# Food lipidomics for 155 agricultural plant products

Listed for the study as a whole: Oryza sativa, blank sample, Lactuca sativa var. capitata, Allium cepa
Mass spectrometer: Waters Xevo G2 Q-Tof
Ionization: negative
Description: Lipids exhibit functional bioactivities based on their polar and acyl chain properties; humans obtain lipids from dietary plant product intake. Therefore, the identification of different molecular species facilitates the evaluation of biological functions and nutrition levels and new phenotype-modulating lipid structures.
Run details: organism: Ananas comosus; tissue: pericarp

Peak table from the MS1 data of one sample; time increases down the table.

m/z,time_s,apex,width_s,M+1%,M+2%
1212.769,297,3.0e2,2,-,-
500.386,298,6.2e2,2,-,-
816.598,298,5.8e2,2,-,-
835.616,298,4.6e2,3,-,-
499.379,298,7.4e2,2,-,-
847.570,298,2.4e2,3,-,-
322.710,298,2.3e2,2,-,-
861.627,299,3.8e2,4,-,-
136.050,299,3.3e2,2,-,-
725.924,299,5.5e2,2,-,-
888.646,299,2.6e2,3,-,-
805.581,299,5.9e2,1,-,-
670.594,299,3.2e2,2,-,-
696.476,300,8.2e2,4,-,-
797.638,300,4.8e2,2,-,-
918.590,300,2.8e2,3,-,-
337.062,300,2.1e2,2,-,-
144.880,300,5.8e2,6,-,-
670.451,300,5.0e2,3,-,-
614.508,300,3.5e2,3,-,-
828.573,300,3.2e2,2,-,-
691.445,300,3.1e2,2,-,-
795.446,300,3.4e2,2,-,-
958.622,300,3.2e2,2,-,-
107.022,300,2.0e2,1,-,-
831.594,300,7.0e2,5,-,-
500.386,300,5.4e2,1,-,-
694.424,301,7.3e2,4,-,-
1405.834,301,5.0e2,2,-,-
988.639,301,3.4e2,3,-,-
769.430,301,2.6e2,3,-,-
871.605,301,2.4e2,1,-,-
930.655,301,3.3e2,3,-,-
734.452,301,3.2e2,3,-,-
1381.820,301,2.9e2,4,-,-
913.667,301,2.0e2,2,-,-
694.920,301,5.1e2,1,-,-
181.056,301,2.3e2,3,-,-
694.439,302,7.5e2,4,67,-
1405.857,302,3.4e2,2,-,-
